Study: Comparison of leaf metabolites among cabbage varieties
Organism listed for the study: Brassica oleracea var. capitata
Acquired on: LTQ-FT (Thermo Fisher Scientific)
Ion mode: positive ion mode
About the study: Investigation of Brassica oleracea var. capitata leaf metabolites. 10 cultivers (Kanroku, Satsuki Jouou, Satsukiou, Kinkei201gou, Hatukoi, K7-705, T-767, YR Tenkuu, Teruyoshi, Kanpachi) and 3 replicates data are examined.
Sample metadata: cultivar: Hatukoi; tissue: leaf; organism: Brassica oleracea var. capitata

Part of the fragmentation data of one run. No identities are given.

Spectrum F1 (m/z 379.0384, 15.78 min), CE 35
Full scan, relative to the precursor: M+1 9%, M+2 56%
311.002; 1000 / 310.156; 436

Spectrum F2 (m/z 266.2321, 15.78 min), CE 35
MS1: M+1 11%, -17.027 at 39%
251.069; 192 / 250.092; 58 / 249.307; 147 / 248.129; 141 / 239.025; 61 / 238.020; 1000 / 203.146; 58 / 202.131; 603 / 174.035; 114 / 167.151; 95 / 166.087; 107

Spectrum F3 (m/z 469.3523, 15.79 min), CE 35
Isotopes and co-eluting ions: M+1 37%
460.962; 190 / 453.319; 466 / 451.254; 1000 / 438.437; 377 / 433.962; 138 / 425.429; 401 / 424.491; 690 / 408.853; 443 / 399.890; 170 / 381.823; 257 / 346.304; 226 / 341.336; 233 / 340.062; 420 / 339.174; 137 / 335.181; 177 / 323.187; 173 / 307.082; 212 / 292.152; 253 / 244.932; 235 / 179.222; 216 / 174.846; 186 / 161.948; 177

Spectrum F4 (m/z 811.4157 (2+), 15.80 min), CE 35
1222.615; 72 / 1166.521; 66 / 1165.556; 184 / 1164.535; 79 / 1066.606; 69 / 1065.418; 42 / 995.302; 41 / 802.066; 48 / 793.686; 93 / 788.599; 219 / 737.468; 323 / 736.774; 1000 / 728.017; 60 / 722.782; 136 / 681.413; 45 / 680.482; 502 / 679.798; 136 / 666.532; 143

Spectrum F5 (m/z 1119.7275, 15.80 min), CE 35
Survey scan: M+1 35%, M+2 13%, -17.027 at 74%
1101.209; 607 / 1087.735; 1000 / 1063.360; 575 / 1005.776; 440

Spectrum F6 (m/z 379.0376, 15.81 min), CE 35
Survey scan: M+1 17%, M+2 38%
310.967; 1000 / 309.993; 339

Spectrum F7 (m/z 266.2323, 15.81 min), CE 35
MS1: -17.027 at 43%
250.999; 366 / 250.096; 111 / 249.278; 157 / 248.170; 138 / 239.004; 73 / 238.068; 1000 / 223.211; 66 / 203.008; 48 / 202.082; 839 / 173.937; 123 / 166.918; 143 / 166.083; 139 / 138.138; 46

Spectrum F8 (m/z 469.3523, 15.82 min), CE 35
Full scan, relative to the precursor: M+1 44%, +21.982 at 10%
451.909; 423 / 451.205; 1000 / 423.160; 308 / 417.652; 658 / 415.231; 144 / 413.046; 162 / 393.002; 231 / 389.960; 173 / 389.065; 205 / 388.271; 238 / 377.896; 311 / 374.238; 467 / 371.192; 102 / 355.073; 104 / 339.951; 174 / 322.096; 324 / 308.311; 624 / 298.810; 102 / 283.247; 149 / 269.918; 241 / 253.085; 125 / 162.053; 243

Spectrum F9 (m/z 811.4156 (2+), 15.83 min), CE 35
1222.564; 79 / 1221.632; 58 / 1166.590; 67 / 1165.549; 198 / 1164.580; 126 / 1066.521; 104 / 1065.519; 74 / 994.403; 57 / 801.716; 62 / 793.979; 112 / 793.148; 72 / 789.100; 94 / 788.254; 198 / 737.126; 1000 / 736.482; 729 / 727.991; 75 / 723.423; 57 / 722.733; 162 / 680.456; 584 / 679.777; 200 / 666.924; 56 / 666.202; 186

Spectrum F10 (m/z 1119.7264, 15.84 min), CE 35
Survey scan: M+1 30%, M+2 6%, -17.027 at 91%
1089.362; 229 / 875.894; 365 / 837.500; 531 / 811.896; 1000 / 800.026; 473 / 774.332; 574

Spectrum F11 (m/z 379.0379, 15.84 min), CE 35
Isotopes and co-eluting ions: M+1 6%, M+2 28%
310.962; 1000 / 309.977; 306

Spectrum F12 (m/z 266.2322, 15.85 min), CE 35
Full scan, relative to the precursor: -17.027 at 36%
257.295; 41 / 251.066; 262 / 250.075; 92 / 249.242; 292 / 239.149; 82 / 238.026; 1000 / 225.063; 53 / 223.052; 41 / 202.038; 559 / 194.211; 62 / 174.192; 80 / 167.165; 79 / 166.123; 181

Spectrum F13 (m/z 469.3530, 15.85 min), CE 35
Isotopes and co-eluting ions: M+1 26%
458.841; 690 / 455.206; 380 / 452.036; 1000 / 451.130; 853 / 429.716; 699 / 425.474; 425 / 423.327; 144 / 418.695; 254 / 417.487; 536 / 410.919; 210 / 407.167; 136 / 396.965; 373 / 379.392; 136 / 363.877; 337 / 355.328; 382 / 348.054; 394 / 343.340; 314 / 341.182; 192 / 308.187; 440 / 297.911; 558 / 275.927; 185 / 156.173; 185

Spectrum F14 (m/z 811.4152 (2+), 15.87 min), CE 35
1222.633; 46 / 1221.592; 50 / 1166.614; 46 / 1165.515; 118 / 1164.510; 141 / 1066.501; 44 / 1065.479; 73 / 801.732; 68 / 794.066; 44 / 793.261; 69 / 788.581; 129 / 787.825; 88 / 737.456; 184 / 736.596; 1000 / 722.613; 115 / 680.508; 347 / 679.768; 205 / 666.490; 77 / 665.804; 68

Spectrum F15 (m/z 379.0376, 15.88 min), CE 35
310.988; 1000 / 309.993; 324

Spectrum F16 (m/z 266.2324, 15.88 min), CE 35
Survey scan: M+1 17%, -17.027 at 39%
251.053; 248 / 250.084; 84 / 249.210; 271 / 248.309; 73 / 238.049; 1000 / 225.051; 47 / 202.110; 465 / 194.222; 60 / 174.154; 68 / 167.080; 52 / 166.151; 80 / 160.868; 42 / 138.182; 50

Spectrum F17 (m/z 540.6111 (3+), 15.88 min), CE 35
736.497; 269 / 726.945; 151 / 523.338; 258 / 522.103; 248 / 497.120; 259 / 485.336; 307 / 481.512; 131 / 478.064; 101 / 475.384; 148 / 471.980; 145 / 451.209; 107 / 439.684; 80 / 433.340; 74 / 409.271; 78 / 408.098; 126 / 379.162; 1000 / 367.327; 80 / 360.820; 97 / 354.330; 156 / 337.748; 263 / 253.102; 230 / 235.052; 153

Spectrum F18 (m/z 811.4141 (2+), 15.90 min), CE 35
1222.506; 52 / 1221.499; 65 / 1166.449; 41 / 1165.553; 120 / 1164.543; 144 / 1066.427; 44 / 1065.413; 53 / 801.674; 52 / 793.609; 80 / 788.962; 45 / 788.212; 159 / 737.468; 209 / 736.616; 1000 / 722.653; 108 / 680.975; 104 / 680.102; 475 / 666.133; 129

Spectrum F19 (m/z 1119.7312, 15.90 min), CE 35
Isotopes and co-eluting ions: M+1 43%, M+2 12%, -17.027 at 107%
985.756; 1000 / 895.136; 187 / 693.209; 301 / 422.172; 284

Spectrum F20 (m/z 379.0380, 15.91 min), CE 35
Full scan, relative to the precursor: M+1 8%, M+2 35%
310.931; 1000 / 309.931; 291

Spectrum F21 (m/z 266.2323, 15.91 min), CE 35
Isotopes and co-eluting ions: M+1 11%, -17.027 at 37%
251.041; 84 / 250.041; 91 / 249.157; 366 / 248.181; 71 / 239.088; 63 / 238.023; 1000 / 201.977; 506 / 174.008; 56 / 167.104; 50 / 166.066; 115

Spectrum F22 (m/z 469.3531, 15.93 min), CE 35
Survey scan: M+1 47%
459.849; 220 / 451.380; 952 / 438.387; 597 / 433.659; 358 / 432.885; 123 / 427.971; 298 / 425.278; 323 / 423.046; 1000 / 408.720; 150 / 403.176; 101 / 381.944; 233 / 373.727; 304 / 369.130; 169 / 355.110; 205 / 348.062; 185 / 345.246; 307 / 315.671; 229 / 303.363; 115 / 289.282; 156 / 247.012; 171 / 231.077; 317 / 228.819; 443

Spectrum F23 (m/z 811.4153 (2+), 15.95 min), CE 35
1221.538; 42 / 1166.650; 43 / 1165.595; 144 / 1164.553; 137 / 1066.535; 58 / 1065.562; 74 / 994.442; 44 / 793.282; 42 / 788.233; 154 / 737.457; 225 / 736.649; 1000 / 722.999; 116 / 680.904; 114 / 680.132; 428 / 666.192; 92

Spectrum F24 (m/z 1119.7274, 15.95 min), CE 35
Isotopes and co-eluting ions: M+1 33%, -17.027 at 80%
1101.508; 365 / 1087.594; 1000 / 1061.625; 245 / 1045.357; 102 / 910.635; 357 / 828.578; 302 / 702.790; 145 / 609.449; 94 / 582.690; 267

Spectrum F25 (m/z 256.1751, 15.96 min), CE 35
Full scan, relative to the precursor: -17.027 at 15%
239.227; 1000

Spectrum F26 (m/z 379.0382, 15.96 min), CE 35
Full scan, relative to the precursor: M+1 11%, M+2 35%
310.940; 1000 / 309.925; 305

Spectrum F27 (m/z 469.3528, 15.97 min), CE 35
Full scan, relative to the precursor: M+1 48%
460.795; 635 / 459.984; 365 / 454.016; 1000 / 451.480; 275 / 436.315; 574 / 428.072; 204 / 425.262; 173 / 423.267; 499 / 418.721; 321 / 413.154; 342 / 404.713; 654 / 390.392; 255 / 386.885; 186 / 380.916; 208 / 378.983; 274 / 377.333; 555 / 355.411; 452 / 353.245; 247 / 339.111; 172 / 308.260; 600 / 262.265; 422 / 251.299; 258

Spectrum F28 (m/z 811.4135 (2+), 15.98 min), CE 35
1222.641; 73 / 1221.567; 46 / 1166.594; 74 / 1165.577; 154 / 1164.560; 130 / 1066.413; 90 / 1065.379; 54 / 995.443; 46 / 994.372; 40 / 801.848; 47 / 793.705; 105 / 788.443; 236 / 737.478; 323 / 736.748; 1000 / 722.876; 160 / 681.053; 154 / 680.182; 541 / 666.991; 61 / 666.288; 139

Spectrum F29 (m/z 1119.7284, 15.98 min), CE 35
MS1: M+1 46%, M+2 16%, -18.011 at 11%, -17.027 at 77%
1101.528; 382 / 1091.682; 941 / 1005.696; 564 / 1003.134; 187 / 837.409; 1000 / 723.605; 564 / 658.170; 753

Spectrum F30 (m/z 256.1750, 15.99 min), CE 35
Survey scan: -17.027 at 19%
239.250; 1000 / 238.227; 81 / 215.105; 141 / 186.178; 43 / 144.165; 41 / 88.125; 222

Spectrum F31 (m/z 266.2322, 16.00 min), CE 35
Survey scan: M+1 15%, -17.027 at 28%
251.098; 258 / 250.060; 59 / 249.139; 147 / 248.167; 86 / 238.083; 1000 / 201.966; 520 / 195.134; 43 / 174.077; 65 / 167.072; 87 / 166.192; 92

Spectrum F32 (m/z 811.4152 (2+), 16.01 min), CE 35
1222.543; 99 / 1221.555; 46 / 1166.552; 68 / 1165.604; 211 / 1164.556; 111 / 1066.527; 68 / 1065.481; 64 / 994.418; 44 / 801.728; 67 / 794.390; 56 / 793.645; 137 / 788.536; 191 / 787.871; 46 / 737.482; 289 / 736.705; 1000 / 728.088; 84 / 722.668; 133 / 680.993; 145 / 680.208; 557 / 666.231; 154

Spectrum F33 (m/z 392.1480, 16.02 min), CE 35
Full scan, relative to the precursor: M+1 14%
374.198; 48 / 317.099; 41 / 263.039; 112 / 245.106; 1000

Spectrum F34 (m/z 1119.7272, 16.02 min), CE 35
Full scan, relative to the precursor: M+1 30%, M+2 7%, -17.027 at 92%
1055.821; 456 / 883.908; 404 / 784.516; 1000

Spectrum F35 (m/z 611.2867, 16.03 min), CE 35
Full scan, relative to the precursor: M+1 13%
593.216; 54 / 579.235; 115 / 578.243; 293 / 450.240; 267 / 449.204; 1000 / 448.228; 444 / 437.171; 112 / 436.244; 70 / 399.237; 232 / 398.213; 982 / 397.204; 454 / 369.280; 111 / 368.238; 61 / 366.204; 110 / 365.179; 47 / 237.275; 46 / 236.217; 51 / 196.129; 69 / 195.052; 143

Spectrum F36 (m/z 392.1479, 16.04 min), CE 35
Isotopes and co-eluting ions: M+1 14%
374.162; 50 / 263.037; 133 / 245.099; 1000

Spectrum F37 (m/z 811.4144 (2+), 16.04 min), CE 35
1222.612; 47 / 1221.591; 53 / 1165.567; 134 / 1164.562; 155 / 1066.453; 52 / 1065.532; 68 / 994.387; 48 / 801.766; 64 / 793.615; 80 / 788.136; 197 / 737.478; 216 / 736.606; 1000 / 727.726; 49 / 722.663; 134 / 681.043; 95 / 680.085; 498 / 666.060; 146

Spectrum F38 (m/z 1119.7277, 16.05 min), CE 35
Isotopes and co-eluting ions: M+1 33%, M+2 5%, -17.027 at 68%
1075.721; 325 / 1006.483; 416 / 987.217; 839 / 969.885; 1000

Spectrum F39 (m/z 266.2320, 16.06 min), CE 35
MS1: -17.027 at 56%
251.033; 323 / 250.127; 79 / 248.906; 81 / 247.941; 195 / 239.030; 60 / 238.033; 1000 / 223.091; 43 / 202.099; 487 / 167.138; 75 / 166.165; 62

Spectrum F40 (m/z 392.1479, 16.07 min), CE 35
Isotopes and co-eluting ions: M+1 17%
374.232; 44 / 317.195; 52 / 263.052; 148 / 245.072; 1000

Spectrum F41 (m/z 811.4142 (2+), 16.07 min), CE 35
1222.663; 54 / 1165.571; 132 / 1164.503; 112 / 1066.470; 43 / 794.013; 48 / 793.252; 77 / 788.220; 179 / 737.509; 250 / 736.631; 1000 / 722.653; 73 / 680.844; 81 / 680.162; 448 / 666.099; 81

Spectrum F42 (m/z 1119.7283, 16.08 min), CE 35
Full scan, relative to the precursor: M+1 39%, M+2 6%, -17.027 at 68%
1086.972; 1000 / 698.211; 445

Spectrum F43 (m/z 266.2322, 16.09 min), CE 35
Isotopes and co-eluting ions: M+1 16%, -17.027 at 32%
251.060; 287 / 250.076; 109 / 249.180; 118 / 248.146; 151 / 238.978; 50 / 237.938; 1000 / 224.987; 76 / 223.065; 41 / 218.069; 46 / 203.133; 60 / 202.085; 755 / 191.069; 43 / 174.146; 106 / 167.177; 113 / 165.912; 171

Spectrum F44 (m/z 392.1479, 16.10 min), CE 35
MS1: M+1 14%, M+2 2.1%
317.182; 50 / 263.028; 151 / 245.103; 1000

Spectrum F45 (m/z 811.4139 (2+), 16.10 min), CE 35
1222.609; 47 / 1221.555; 45 / 1165.614; 96 / 1164.537; 134 / 1065.554; 88 / 801.729; 48 / 793.942; 46 / 793.200; 64 / 788.957; 48 / 788.147; 169 / 737.435; 181 / 736.602; 1000 / 727.705; 44 / 723.122; 91 / 722.382; 54 / 680.533; 342 / 679.803; 249 / 666.067; 113

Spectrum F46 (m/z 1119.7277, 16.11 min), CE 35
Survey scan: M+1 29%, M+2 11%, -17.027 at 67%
1092.620; 348 / 1069.193; 1000

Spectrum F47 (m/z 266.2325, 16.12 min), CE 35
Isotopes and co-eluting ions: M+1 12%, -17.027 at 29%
251.101; 210 / 250.050; 129 / 249.151; 101 / 247.890; 185 / 238.978; 45 / 237.926; 1000 / 225.038; 54 / 222.061; 58 / 202.043; 750 / 175.047; 47 / 174.144; 77 / 166.935; 101 / 166.094; 84

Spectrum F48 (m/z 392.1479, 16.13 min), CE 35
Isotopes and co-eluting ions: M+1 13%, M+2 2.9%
317.102; 55 / 263.130; 146 / 245.110; 1000

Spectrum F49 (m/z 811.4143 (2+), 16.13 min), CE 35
1222.552; 58 / 1221.539; 54 / 1165.568; 117 / 1164.508; 130 / 1066.496; 47 / 1065.481; 82 / 793.606; 79 / 788.899; 73 / 788.154; 159 / 737.593; 172 / 736.667; 1000 / 723.097; 74 / 722.383; 56 / 681.043; 110 / 680.100; 426 / 666.055; 114

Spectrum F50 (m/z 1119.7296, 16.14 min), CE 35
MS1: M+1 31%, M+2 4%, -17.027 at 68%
1008.303; 737 / 969.609; 952 / 834.686; 1000

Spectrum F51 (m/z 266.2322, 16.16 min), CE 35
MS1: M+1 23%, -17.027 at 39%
251.126; 348 / 250.045; 108 / 249.171; 41 / 248.096; 100 / 239.062; 44 / 238.050; 1000 / 229.959; 47 / 225.276; 42 / 221.977; 75 / 202.054; 737 / 175.102; 84 / 174.059; 114 / 167.129; 82 / 166.068; 75

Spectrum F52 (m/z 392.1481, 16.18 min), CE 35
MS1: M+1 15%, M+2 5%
317.105; 46 / 263.112; 163 / 245.084; 1000

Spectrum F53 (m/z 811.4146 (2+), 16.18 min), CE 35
1222.570; 73 / 1221.556; 77 / 1166.614; 52 / 1165.498; 154 / 1164.474; 175 / 1066.499; 49 / 1065.521; 76 / 994.557; 52 / 802.063; 52 / 794.057; 84 / 793.209; 73 / 789.104; 60 / 788.160; 263 / 737.082; 1000 / 736.346; 570 / 727.698; 55 / 722.697; 161 / 681.071; 123 / 680.100; 604 / 666.121; 191

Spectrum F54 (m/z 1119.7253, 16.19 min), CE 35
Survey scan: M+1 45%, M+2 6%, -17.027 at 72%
1091.516; 892 / 1008.687; 552 / 956.065; 887 / 896.624; 1000 / 895.670; 281

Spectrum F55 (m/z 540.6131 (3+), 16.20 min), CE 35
1066.015; 46 / 772.058; 55 / 736.456; 1000 / 627.827; 124 / 521.976; 148 / 506.306; 144 / 489.341; 188 / 441.303; 125 / 379.315; 225 / 378.619; 341 / 377.695; 280 / 366.003; 61 / 350.464; 62 / 337.031; 173 / 334.303; 137 / 327.974; 144 / 319.342; 53 / 310.096; 69 / 292.180; 79 / 268.400; 65 / 264.291; 109 / 232.236; 172

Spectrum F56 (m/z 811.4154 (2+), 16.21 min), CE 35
1222.577; 62 / 1221.549; 49 / 1166.577; 45 / 1165.552; 148 / 1164.579; 100 / 1066.481; 75 / 1065.429; 60 / 995.424; 41 / 801.900; 46 / 793.797; 107 / 789.066; 78 / 788.233; 200 / 737.954; 63 / 736.969; 1000 / 736.279; 295 / 727.750; 46 / 723.082; 141 / 680.963; 114 / 680.161; 604 / 666.460; 134 / 665.704; 47

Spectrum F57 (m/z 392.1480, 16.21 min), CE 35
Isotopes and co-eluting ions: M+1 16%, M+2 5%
374.179; 44 / 317.221; 47 / 263.114; 129 / 245.087; 1000

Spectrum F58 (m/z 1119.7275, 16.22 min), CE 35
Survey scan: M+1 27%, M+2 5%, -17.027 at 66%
1101.513; 1000 / 973.127; 816 / 484.909; 546

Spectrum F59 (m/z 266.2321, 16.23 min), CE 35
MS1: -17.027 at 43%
251.020; 125 / 250.075; 96 / 248.956; 119 / 247.955; 101 / 239.058; 45 / 238.004; 1000 / 222.092; 51 / 201.971; 481 / 195.248; 48 / 174.040; 81 / 167.030; 66 / 165.976; 156

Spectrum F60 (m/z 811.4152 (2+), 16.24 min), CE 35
1222.603; 54 / 1221.633; 40 / 1166.527; 48 / 1165.578; 147 / 1164.568; 101 / 1066.497; 60 / 1065.481; 69 / 801.746; 44 / 794.021; 59 / 793.144; 60 / 788.582; 176 / 737.472; 292 / 736.718; 1000 / 722.815; 108 / 680.991; 154 / 680.188; 479 / 666.507; 90 / 665.825; 45
